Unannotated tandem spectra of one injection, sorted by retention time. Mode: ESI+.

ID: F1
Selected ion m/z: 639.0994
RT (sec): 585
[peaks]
637.432,100
637.189,39
447.292,38
117.095,37
636.933,36
505.333,26
563.374,25
389.251,23
615.086,21
432.270,18
374.233,18
115.078,17
409.267,17
621.418,16
175.135,16
133.089,16
345.211,16
380.245,15
157.126,14
619.418,14
313.199,13
186.127,12
151.090,12
319.172,12
403.245,11
496.335,11
403.755,11

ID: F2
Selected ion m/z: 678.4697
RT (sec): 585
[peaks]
675.939,100
675.690,99
675.435,82
117.096,63
676.191,62
175.137,46
115.080,33
676.442,33
447.293,31
674.959,31
133.090,28
505.336,28
99.085,27
389.255,26
637.412,23
108.090,22
675.763,22
419.266,22
87.049,21
621.418,20
333.191,19
453.287,18
405.249,18
391.235,18
653.411,18
157.126,18
347.208,17
137.112,17

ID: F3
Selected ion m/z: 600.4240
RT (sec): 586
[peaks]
175.137,100
447.295,90
108.090,75
117.096,70
87.049,69
505.337,66
389.257,65
157.127,64
347.204,60
463.286,55
405.246,52
563.375,47
429.281,35
115.080,34
99.084,33
371.242,31
521.330,30
233.176,29
137.111,27
133.089,24
448.297,23
477.307,22
331.211,22
313.202,22
395.253,21
289.159,19
89.066,18
545.363,18

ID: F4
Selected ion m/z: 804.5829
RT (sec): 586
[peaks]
447.295,100
505.336,87
563.376,79
389.253,77
175.136,71
621.420,70
117.095,68
800.866,63
737.502,57
679.462,57
801.197,51
233.177,40
115.080,36
331.212,35
795.543,34
157.107,32
186.129,31
157.124,28
99.085,27
564.380,25
800.534,24
506.341,24
448.299,24
801.537,23
680.464,23
313.200,21
622.424,21
738.506,20

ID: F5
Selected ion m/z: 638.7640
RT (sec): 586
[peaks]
637.190,100
117.094,98
447.297,62
175.136,58
636.931,57
615.081,56
389.255,54
505.338,52
133.089,52
99.085,37
157.124,35
614.741,35
563.372,34
435.255,34
635.414,32
108.091,32
157.109,32
619.749,31
313.197,30
467.316,30
438.289,30
319.176,27
615.413,26
619.416,26
331.210,25
519.332,25

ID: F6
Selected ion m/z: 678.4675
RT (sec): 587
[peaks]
117.096,100
133.089,68
675.447,64
675.938,60
99.086,60
175.138,57
115.080,54
675.693,52
447.292,49
676.190,46
157.127,45
87.050,44
233.178,43
505.336,42
389.253,39
563.377,36
349.184,36
108.089,32
331.208,30
419.264,28
313.202,27
674.957,27
407.227,26
417.268,26
637.415,25
621.416,25
639.402,24
177.116,23

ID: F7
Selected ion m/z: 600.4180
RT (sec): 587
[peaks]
447.297,100
389.255,97
117.095,85
175.138,74
505.338,66
563.376,55
405.249,50
108.091,50
419.264,43
347.210,42
99.085,41
313.204,41
157.126,40
233.181,38
593.389,37
371.243,37
448.296,36
137.111,36
115.081,35
331.215,33
453.295,32
87.049,31
429.285,29
511.335,29
506.342,28
463.289,28
521.332,27
535.346,26

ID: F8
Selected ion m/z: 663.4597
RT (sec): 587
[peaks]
117.096,100
175.137,91
87.049,77
233.180,46
108.089,44
389.253,40
99.084,38
115.079,37
133.089,35
419.262,34
157.125,32
661.087,31
447.296,31
405.248,31
477.307,31
507.311,29
535.350,29
505.335,29
166.132,28
537.329,28
449.277,27
81.035,26
661.432,26
653.410,25
463.291,25
361.225,24
563.377,24
89.064,23

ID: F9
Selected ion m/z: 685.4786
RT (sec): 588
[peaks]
389.247,100
117.095,91
505.324,81
683.449,74
447.286,68
683.114,67
663.779,65
682.782,59
663.447,57
563.369,53
683.782,48
313.200,47
621.415,43
175.137,43
133.090,40
418.259,39
349.188,39
534.337,37
115.080,36
99.084,34
664.115,33
380.248,33
476.301,32
407.228,32
679.453,31
629.761,29
629.419,29
331.197,28

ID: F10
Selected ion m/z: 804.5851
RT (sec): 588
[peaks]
117.096,100
447.295,93
389.253,82
800.867,80
175.138,80
505.337,77
563.377,75
621.420,67
679.462,62
801.200,51
737.503,48
795.542,45
801.535,43
157.124,41
115.079,40
186.128,40
233.177,39
157.109,35
800.533,31
313.202,31
99.085,26
503.321,25
506.342,25
331.211,25
680.465,25
622.425,24
445.278,23
619.402,23

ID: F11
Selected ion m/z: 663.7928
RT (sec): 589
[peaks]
117.095,100
175.137,89
87.049,64
157.125,60
108.090,56
233.178,52
447.296,52
99.085,50
621.421,49
505.334,44
371.240,43
115.080,42
653.404,41
389.255,41
419.267,39
595.364,38
563.374,34
479.289,33
363.199,32
491.321,31
133.090,30
661.456,29
81.036,29
593.377,27
435.259,27

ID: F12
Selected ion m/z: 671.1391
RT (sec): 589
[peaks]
117.096,100
668.775,79
175.137,75
447.292,72
668.439,70
389.253,58
454.281,56
668.106,55
133.090,52
483.306,48
425.265,48
512.331,47
621.417,42
177.118,39
233.179,38
363.201,37
505.336,37
467.315,36
396.244,36
157.126,35
614.745,35
667.754,33
367.221,33
421.247,32
461.292,32
409.272,32
669.112,30
115.080,30

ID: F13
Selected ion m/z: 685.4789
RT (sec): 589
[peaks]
447.290,100
663.445,86
663.780,82
117.096,82
563.373,68
505.322,68
389.245,65
682.776,63
664.114,63
683.453,51
175.136,48
418.255,47
476.298,45
621.422,44
683.111,44
409.267,43
683.783,41
349.184,40
115.079,38
133.090,38
639.387,38
438.290,37
407.229,37
177.116,34
534.340,34
144.082,34
360.215,31
679.461,31

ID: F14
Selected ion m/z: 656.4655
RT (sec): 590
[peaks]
653.427,100
653.677,74
653.929,68
654.179,50
654.098,50
654.433,48
117.095,43
653.763,43
175.137,26
389.254,23
157.126,20
505.339,20
432.275,20
99.085,19
403.253,18
490.319,18
233.178,17
447.296,17
89.065,17
351.224,17
433.281,16
409.269,16
87.049,15
424.275,15
375.236,15
410.262,15
377.218,15
493.301,14

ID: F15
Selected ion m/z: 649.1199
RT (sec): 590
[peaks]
117.096,100
87.050,64
99.085,62
175.137,62
157.126,52
115.079,46
108.090,44
447.294,41
233.177,40
505.335,33
389.253,30
377.218,29
89.064,28
551.343,28
319.177,27
621.415,27
419.263,26
449.276,26
133.090,25
535.351,23
647.433,23
347.208,22
493.297,21
405.244,20
313.202,20
563.377,19
391.229,18
157.108,18

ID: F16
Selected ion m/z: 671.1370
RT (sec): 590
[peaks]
117.095,100
447.292,87
389.253,84
175.136,78
454.285,62
483.309,61
505.336,58
648.772,55
425.264,48
115.079,48
396.244,47
563.379,47
649.104,46
363.202,44
438.290,42
668.441,41
367.220,40
380.248,40
233.177,40
186.128,38
668.104,38
668.773,37
99.084,37
157.125,35
621.420,34
454.790,34
669.458,32
483.805,32

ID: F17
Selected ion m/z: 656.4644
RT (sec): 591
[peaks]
653.426,100
117.095,74
653.678,69
653.766,52
653.925,50
389.254,48
447.295,47
432.272,43
175.137,43
654.181,42
654.099,41
654.435,39
461.292,36
403.255,34
505.336,32
115.079,32
374.232,31
133.089,31
313.203,30
409.267,28
99.086,27
87.049,24
157.125,23
563.375,23
233.178,22
177.117,22
490.316,22
89.064,21

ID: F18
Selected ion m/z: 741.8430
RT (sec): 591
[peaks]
117.096,100
175.137,73
687.785,61
687.450,53
157.127,46
99.085,42
233.177,37
115.080,36
133.090,36
688.115,34
87.048,28
663.782,27
739.495,27
447.291,24
424.268,22
739.007,21
505.313,20
739.255,19
468.293,18
739.148,18
419.263,18
108.091,17
688.454,16
360.220,16
89.065,16
395.249,16

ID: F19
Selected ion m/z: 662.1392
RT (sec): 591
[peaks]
658.770,100
659.108,65
117.096,52
447.293,47
659.441,44
175.136,37
389.252,36
563.377,33
621.418,32
157.127,30
505.336,28
87.050,27
479.280,26
658.438,26
99.085,23
115.080,23
659.774,21
133.090,21
371.242,20
177.115,18
313.201,17
438.290,17
660.421,17
233.178,16
435.257,15
461.290,15

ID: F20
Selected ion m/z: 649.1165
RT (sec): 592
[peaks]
117.095,100
115.080,77
175.136,69
157.125,61
389.250,61
505.334,59
87.048,58
447.293,57
108.091,50
233.179,45
621.418,40
99.085,39
377.216,38
493.298,38
435.260,35
563.378,34
133.091,33
551.343,31
449.275,31
313.200,29
319.175,27
609.381,27
433.274,27
623.396,24
166.134,23

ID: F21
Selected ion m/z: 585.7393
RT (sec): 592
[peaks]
117.095,100
389.254,86
505.337,64
447.297,64
157.126,62
175.137,55
583.883,39
491.323,34
284.817,34
563.377,31
584.124,30
409.268,30
344.218,29
255.158,28
108.089,28
445.281,26
99.085,26
431.283,26
477.303,25

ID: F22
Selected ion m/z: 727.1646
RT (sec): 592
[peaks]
117.095,100
175.137,90
673.114,88
672.773,85
133.090,69
87.049,63
723.467,60
115.080,59
724.461,55
177.116,55
678.445,54
707.466,51
725.472,51
99.086,47
396.242,46
709.471,42
157.126,40
233.177,38
724.121,38
374.225,37
673.446,37
410.260,37
505.335,36
425.263,35
475.299,35
446.285,35
685.458,34
419.262,34

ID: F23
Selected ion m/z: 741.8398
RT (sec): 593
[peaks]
117.096,100
175.136,88
115.079,49
87.049,44
157.127,39
133.089,37
687.456,34
687.788,34
233.180,33
688.118,27
99.086,27
89.065,25
621.419,24
447.290,23
739.508,21
727.157,21
739.260,21
505.338,21
726.816,20
177.117,19
108.090,19
157.106,19
389.249,18
727.442,18
563.373,18
712.478,17
539.308,17

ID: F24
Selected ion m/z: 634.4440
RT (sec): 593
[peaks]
631.912,100
631.664,94
631.411,75
632.164,46
117.095,46
175.136,43
447.292,39
505.335,36
99.084,34
87.048,32
632.418,30
391.230,30
115.079,26
449.272,26
621.418,26
108.090,26
389.254,25
563.376,25
157.125,23
233.177,20
133.089,18
565.361,18
405.248,18
137.111,17
371.247,16
333.190,15
507.315,14
313.200,14

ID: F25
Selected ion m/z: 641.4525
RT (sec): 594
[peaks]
117.095,100
389.251,81
447.296,81
391.230,61
409.270,60
380.247,58
439.281,58
468.301,57
115.079,55
638.753,55
410.258,52
175.136,52
639.424,50
505.333,46
381.238,45
438.287,43
157.127,39
449.274,38
333.188,38
526.340,37
497.320,37
351.229,36
563.373,36
637.934,36
81.036,35
177.116,34
87.049,33
467.307,33

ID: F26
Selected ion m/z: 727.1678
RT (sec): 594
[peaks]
673.106,100
175.137,94
672.766,86
117.095,83
99.086,65
673.451,64
133.089,64
157.126,63
505.331,57
446.288,56
108.090,53
563.370,53
89.064,53
712.476,52
177.117,47
549.361,47
453.293,47
725.464,45
437.238,44
712.810,44
115.080,43
723.482,43
447.283,42
712.143,41
418.259,40
389.252,40
595.372,39
454.789,39

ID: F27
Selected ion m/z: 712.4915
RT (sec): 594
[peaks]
710.476,100
710.729,86
710.982,77
175.136,74
133.089,60
658.099,59
117.095,58
99.085,57
115.079,45
709.469,38
658.436,37
663.452,37
157.125,35
417.266,32
87.050,31
709.785,29
593.389,27
439.278,27
447.291,27
391.234,25
233.178,25
493.292,25
667.428,24
432.270,23
388.238,23
177.117,22
374.236,22
468.299,22

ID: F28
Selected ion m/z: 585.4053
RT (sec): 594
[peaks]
447.294,100
389.252,99
438.288,80
433.278,78
583.886,70
117.096,69
175.137,67
582.393,60
505.338,59
506.335,54
549.366,49
563.373,47
80.952,46
108.090,46
375.235,38
503.334,38

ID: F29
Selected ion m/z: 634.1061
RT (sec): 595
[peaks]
631.664,100
631.414,92
117.096,92
631.913,90
505.337,77
175.137,74
447.296,70
389.251,61
621.421,52
563.381,43
157.127,43
99.085,41
108.091,41
115.080,39
87.049,37
632.166,35
507.318,35
233.177,34
449.276,32
405.251,31
133.089,31
313.202,30
409.269,29
371.244,27
333.192,25
347.205,25
463.290,23
391.232,23

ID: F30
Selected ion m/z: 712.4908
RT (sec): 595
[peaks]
710.727,100
710.979,88
710.484,78
117.096,59
133.089,47
157.127,45
99.085,45
233.179,45
709.467,40
115.079,40
175.138,40
658.435,39
87.049,38
658.108,32
563.376,30
177.117,28
710.232,26
108.091,25
435.260,24
637.409,23
468.305,23
447.295,22
449.271,22
621.420,22
697.461,22
489.319,21
710.816,21
658.781,21

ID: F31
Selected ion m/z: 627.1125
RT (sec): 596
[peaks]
117.095,100
447.295,78
389.253,74
446.286,66
438.292,64
505.339,62
417.268,59
475.310,59
405.252,58
175.136,56
467.309,51
388.247,49
157.127,48
409.270,43
624.415,42
380.250,40
504.326,40
233.180,40
463.291,37
351.227,35
313.203,35
417.768,32
563.374,32
475.809,32
186.128,31
331.213,30
359.225,29
446.789,29

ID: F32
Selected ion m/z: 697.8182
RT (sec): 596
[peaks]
696.221,100
695.967,86
117.094,36
695.461,35
175.137,31
133.090,30
233.178,25
177.119,25
99.086,25
361.224,24
115.080,24
695.726,21
447.299,19
419.265,19
505.332,19
439.281,19
87.048,18
190.906,18
389.255,17
108.090,16
449.269,16
678.455,16
347.207,15
649.102,15

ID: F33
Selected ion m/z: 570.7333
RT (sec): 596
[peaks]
447.296,100
108.090,89
563.372,79
389.253,75
117.095,60
313.204,58
505.335,54
166.132,52
331.213,52
157.128,48
115.080,46
283.283,44
81.036,39
99.084,38
87.050,37
233.180,35
467.308,35
371.242,34
506.336,33
496.325,33
282.281,32
448.302,30
300.295,29
284.288,28
97.068,28

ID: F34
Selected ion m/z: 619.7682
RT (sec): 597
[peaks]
117.095,100
175.136,85
447.295,76
505.334,69
157.127,67
389.256,59
99.085,54
87.049,43
405.249,41
115.080,40
463.291,40
563.381,39
347.206,38
521.329,37
540.009,37
233.178,37
137.112,36
419.263,35
108.090,34
361.222,34
506.343,30
453.298,28
331.214,23
429.291,22
593.390,22
313.198,21
395.257,21
448.298,21

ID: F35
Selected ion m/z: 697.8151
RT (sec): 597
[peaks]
696.221,100
695.972,78
117.096,58
115.079,36
108.091,35
175.136,34
157.126,30
99.086,28
695.468,28
133.090,24
233.179,24
389.253,20
593.390,19
482.316,19
491.317,18
695.727,18
679.463,18
417.268,17
439.282,17
419.269,17
535.345,17
621.422,17
446.289,17
361.227,16
177.118,16
87.049,15
453.293,15
549.356,15

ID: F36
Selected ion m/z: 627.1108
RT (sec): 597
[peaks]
389.253,100
447.295,94
417.268,81
117.096,80
505.335,69
446.288,64
380.250,61
405.247,61
409.269,52
388.246,52
175.137,51
504.332,48
371.246,45
438.290,41
463.290,41
475.308,39
621.422,37
115.079,37
157.125,36
347.203,35
313.202,34
133.090,33
359.225,32
563.375,31
331.212,30
233.179,30
417.768,29
446.790,29

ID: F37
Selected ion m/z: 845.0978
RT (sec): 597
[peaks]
845.087,100
843.577,7
841.920,6
842.248,5
842.585,5
790.528,4
841.586,3
842.914,3
790.198,2
790.866,2
447.296,2
563.379,1
621.421,1
505.337,1
843.252,1
389.253,1
679.460,1
737.505,1
117.096,1
791.199,1
186.128,1
175.138,1
157.109,1

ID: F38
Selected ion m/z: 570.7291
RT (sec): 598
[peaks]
570.721,100
447.293,2
389.247,1
563.384,1
117.095,1
311.316,1
505.345,1
351.234,1
282.284,1
438.293,1
331.210,1

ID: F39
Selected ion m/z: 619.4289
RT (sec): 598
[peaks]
619.420,100
117.096,2
447.295,2
563.380,2
389.254,2
175.135,1
505.338,1
87.049,1
157.127,1
108.090,1
540.006,1
115.079,1
233.178,1
477.308,1
371.242,1
419.263,1
463.293,1
409.268,1
482.313,1
593.386,1
405.245,1
511.339,1
361.220,1
313.203,1
429.283,1

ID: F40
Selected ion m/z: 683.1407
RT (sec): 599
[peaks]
117.095,100
679.455,94
108.092,79
157.126,74
447.293,72
87.049,67
679.696,67
133.090,60
175.138,59
99.085,55
621.420,53
233.177,53
361.226,49
115.081,46
419.264,45
477.307,43
680.713,42
389.253,41
405.250,40
505.337,40
593.389,40
433.276,38
89.065,38
651.433,38
453.300,36
453.794,36
663.445,35
679.941,35

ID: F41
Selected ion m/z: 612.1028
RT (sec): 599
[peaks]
389.256,100
395.254,79
117.095,77
453.298,75
609.403,74
447.296,72
419.263,68
175.137,63
438.290,59
409.268,59
424.275,54
366.236,54
424.781,52
609.649,51
505.338,51
361.222,47
477.306,45
313.201,44
609.737,42
609.906,42
467.313,42
351.227,40
511.338,39
563.381,39
380.250,39
540.360,36
395.755,35
482.315,35

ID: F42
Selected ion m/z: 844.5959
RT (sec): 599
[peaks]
844.586,100
841.921,9
842.253,8
842.587,6
841.584,6
790.197,3
790.530,3
842.917,3
790.862,3
447.294,2
505.337,2
791.196,2
563.379,1
117.096,1
621.418,1
389.254,1
737.502,1
186.130,1
679.466,1
157.108,1
795.549,1
175.137,1
331.216,1
215.149,1
233.177,1
791.534,1
99.086,1
157.126,1

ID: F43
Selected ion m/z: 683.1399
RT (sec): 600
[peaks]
117.095,100
679.460,100
505.336,81
447.293,76
175.137,74
115.080,69
99.085,68
157.127,65
621.417,63
133.091,63
87.050,54
389.253,53
680.463,52
563.375,52
233.179,47
313.203,43
537.327,42
679.946,40
461.289,39
429.283,39
89.064,37
679.689,37
453.297,37
681.456,36
551.344,36
651.432,36
433.273,35
435.259,35

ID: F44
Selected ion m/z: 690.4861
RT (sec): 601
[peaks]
117.096,100
447.293,88
668.455,71
634.094,69
389.252,68
396.243,67
454.286,65
425.265,60
363.201,60
175.137,58
483.308,56
505.337,56
157.126,55
313.201,55
512.330,54
688.121,53
563.376,52
634.427,51
409.270,50
438.289,49
177.118,48
233.178,46
668.113,46
305.161,43
668.785,43
688.453,43
133.091,42
380.250,42

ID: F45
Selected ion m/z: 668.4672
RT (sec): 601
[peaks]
117.095,100
175.136,76
157.126,55
233.177,55
447.295,48
419.264,41
505.336,41
108.090,38
99.086,37
115.080,35
389.252,35
361.223,35
377.217,34
87.049,29
493.302,29
666.463,28
651.430,26
593.388,26
405.248,26
666.203,25
391.233,24
133.090,24
563.382,24
284.817,23
390.250,23
621.417,23
665.432,23
449.273,23

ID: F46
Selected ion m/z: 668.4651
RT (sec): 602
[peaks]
117.096,100
108.092,72
175.137,70
99.086,65
447.296,64
87.049,63
157.126,59
505.340,56
233.178,52
115.079,51
563.377,48
361.222,44
389.256,44
435.256,44
666.457,41
666.207,40
493.303,38
665.445,37
621.420,37
133.091,36
491.317,34
424.266,32
651.429,32
89.065,31
137.112,30
331.210,30
377.215,29
551.337,28

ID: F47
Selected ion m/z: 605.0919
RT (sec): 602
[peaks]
117.095,100
603.412,93
389.256,84
175.136,73
87.049,68
447.291,68
505.340,67
115.079,61
157.127,59
108.091,58
563.381,54
419.265,53
233.180,50
433.280,48
549.363,47
361.218,45
313.200,44
371.242,43
375.237,43
137.111,40
99.086,37
303.181,33
429.284,30
535.347,30

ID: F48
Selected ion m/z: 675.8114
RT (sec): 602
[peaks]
674.206,100
673.956,81
673.456,25
447.293,23
117.094,23
403.252,21
389.252,19
673.711,18
175.136,18
461.293,17
432.273,16
619.416,15
505.334,15
409.269,15
519.335,15
377.216,15
673.113,14
157.126,13
380.248,13
563.377,13
433.277,13
233.179,12
89.065,12
313.202,12
673.779,12
672.779,12
319.176,12
133.090,12

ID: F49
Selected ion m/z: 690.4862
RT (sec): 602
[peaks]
668.450,100
668.119,81
447.294,67
668.786,67
117.095,64
425.266,55
454.285,51
505.336,47
563.376,40
389.255,38
175.136,38
541.352,36
688.459,36
115.079,34
396.246,33
621.419,33
483.305,32
679.462,32
454.786,30
438.287,29
669.122,28
363.199,28
512.329,27
305.158,27
409.266,27
233.178,27
313.204,27
133.091,26

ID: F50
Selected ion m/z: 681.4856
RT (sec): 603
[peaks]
678.118,100
678.455,79
677.780,62
678.787,35
679.456,33
117.095,29
447.294,24
505.335,22
621.418,19
389.252,19
678.945,15
563.376,14
679.128,14
679.195,14
667.425,13
175.137,13
108.090,13
157.127,13
409.271,12
548.358,12
115.080,12
519.336,12
438.289,11
99.085,11
377.218,11
403.252,10
679.693,10
490.313,10

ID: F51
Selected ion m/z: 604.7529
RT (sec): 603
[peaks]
117.096,100
389.251,87
447.292,80
175.137,77
563.378,73
505.334,66
87.049,54
433.278,47
108.090,43
233.179,43
115.079,42
99.084,39
431.279,39
331.211,38
438.286,35

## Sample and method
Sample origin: Mus musculus
Acquired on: impact
Infection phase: post
Time: day 17 post-infection
Health: Chagas disease (infected)
Method: LC-MS C18 positive ESI, maXis Impact
Latitude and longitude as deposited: 32.84 N, 117.26 W
Material: feces
Treatment: Trypanosoma cruzi infection (CL+Luc)
Extract: 50% methanol
